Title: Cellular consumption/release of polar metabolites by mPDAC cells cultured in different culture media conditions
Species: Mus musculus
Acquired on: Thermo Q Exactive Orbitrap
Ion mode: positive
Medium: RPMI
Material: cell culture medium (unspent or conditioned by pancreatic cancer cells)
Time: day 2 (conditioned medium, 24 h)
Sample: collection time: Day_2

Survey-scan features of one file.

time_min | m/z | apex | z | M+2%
7.00 | 113.108 | 1.0e5 | - | -
7.00 | 94.053 | 9.7e4 | - | -
7.00 | 184.731 | 6.7e4 | - | -
7.00 | 294.449 | 5.9e4 | - | -
7.02 | 150.042 | 2.7e5 | - | -
7.02 | 150.078 | 2.3e5 | - | -
7.02 | 239.107 | 2.2e5 | - | -
7.02 | 90.092 | 2.0e5 | - | -
7.02 | 128.071 | 1.9e5 | - | -
7.02 | 246.124 | 1.2e5 | - | -
7.02 | 424.364 | 7.1e4 | - | -
7.02 | 214.007 | 5.7e4 | - | -
7.04 | 240.171 | 9.0e4 | - | -
7.04 | 220.134 | 9.0e4 | - | -
7.04 | 122.097 | 7.1e4 | - | -
7.04 | 103.956 | 5.9e4 | - | -
7.04 | 111.737 | 5.8e4 | - | -
7.04 | 280.178 | 5.3e4 | - | -
7.05 | 138.055 | 1.6e5 | - | -
7.05 | 132.109 | 1.4e5 | - | -
7.05 | 213.095 | 9.9e4 | - | -
7.05 | 335.045 | 7.5e4 | - | -
7.05 | 224.286 | 6.1e4 | - | -
7.05 | 586.863 | 5.7e4 | - | -
7.05 | 246.170 | 5.6e4 | - | -
7.05 | 192.272 | 5.5e4 | - | -
7.05 | 173.093 | 5.4e4 | - | -
7.05 | 189.068 | 5.3e4 | - | -
7.05 | 156.102 | 5.0e4 | - | -
7.05 | 179.951 | 4.9e4 | - | -
7.07 | 213.160 | 8.8e4 | - | -
7.07 | 199.170 | 6.6e4 | - | -
7.07 | 526.433 | 6.3e4 | - | -
7.07 | 171.942 | 5.9e4 | - | -
7.07 | 219.098 | 5.7e4 | - | -
7.07 | 105.068 | 4.7e4 | - | -
7.09 | 118.123 | 2.9e5 | - | -
7.09 | 451.954 | 1.2e5 | - | -
7.09 | 335.038 | 7.3e4 | - | -
7.09 | 344.229 | 6.7e4 | - | -
7.09 | 298.177 | 5.3e4 | - | -
7.09 | 158.611 | 4.4e4 | - | -
7.11 | 136.043 | 2.3e5 | - | -
7.11 | 212.106 | 1.7e5 | - | -
7.11 | 212.106 | 1.6e5 | - | -
7.11 | 332.186 | 1.3e5 | - | -
7.11 | 215.041 | 1.0e5 | - | -
7.11 | 200.129 | 7.1e4 | - | -
7.11 | 401.249 | 6.6e4 | - | -
7.11 | 405.200 | 6.4e4 | - | -
7.11 | 130.056 | 6.3e4 | - | -
7.11 | 297.218 | 6.0e4 | - | -
7.11 | 452.396 | 5.4e4 | - | -
7.11 | 281.170 | 5.1e4 | - | -
7.13 | 104.074 | 1.0e5 | - | -
7.13 | 208.134 | 6.8e4 | - | -
7.13 | 570.459 | 5.5e4 | - | -
7.15 | 205.084 | 4.0e5 | - | -
7.15 | 176.094 | 3.9e5 | - | -
7.15 | 174.014 | 2.1e5 | - | -
7.15 | 155.155 | 1.8e5 | - | -
7.15 | 84.045 | 1.4e5 | - | -
7.15 | 330.056 | 6.5e4 | - | -
7.17 | 147.077 | 3.0e5 | - | -
7.17 | 325.039 | 1.6e5 | - | -
7.17 | 264.134 | 1.1e5 | - | -
7.17 | 227.066 | 6.6e4 | - | -
7.17 | 250.052 | 6.3e4 | - | -
7.17 | 865.305 | 6.2e4 | - | -
7.17 | 238.156 | 5.4e4 | - | -
7.17 | 74.060 | 4.9e4 | - | -
7.19 | 166.108 | 5.3e5 | - | -
7.19 | 166.054 | 2.1e5 | - | -
7.19 | 152.032 | 1.9e5 | - | -
7.19 | 264.110 | 1.8e5 | - | -
7.19 | 222.113 | 1.0e5 | - | -
7.19 | 190.083 | 9.9e4 | - | -
7.19 | 216.067 | 8.5e4 | - | -
7.19 | 323.161 | 7.5e4 | - | -
7.19 | 275.105 | 7.2e4 | - | -
7.19 | 384.114 | 4.8e4 | - | -
7.19 | 138.037 | 4.7e4 | - | -
7.21 | 244.093 | 6.5e5 | - | -
7.21 | 259.093 | 6.2e5 | 1 | -
7.21 | 131.054 | 6.0e5 | 1 | -
7.21 | 261.122 | 4.4e5 | - | -
7.21 | 168.077 | 4.1e5 | - | -
7.21 | 303.057 | 1.7e5 | - | -
7.21 | 141.066 | 1.7e5 | - | -
7.21 | 102.128 | 1.5e5 | - | -
7.21 | 134.082 | 1.3e5 | - | -
7.21 | 70.034 | 9.7e4 | - | -
7.21 | 212.087 | 9.5e4 | - | -
7.21 | 112.051 | 9.4e4 | - | -
7.21 | 194.103 | 9.2e4 | - | -
7.21 | 134.064 | 8.9e4 | - | -
7.21 | 189.149 | 7.3e4 | - | -
7.21 | 745.220 | 7.0e4 | - | -
7.21 | 213.114 | 6.0e4 | - | -
7.21 | 245.195 | 5.5e4 | - | -
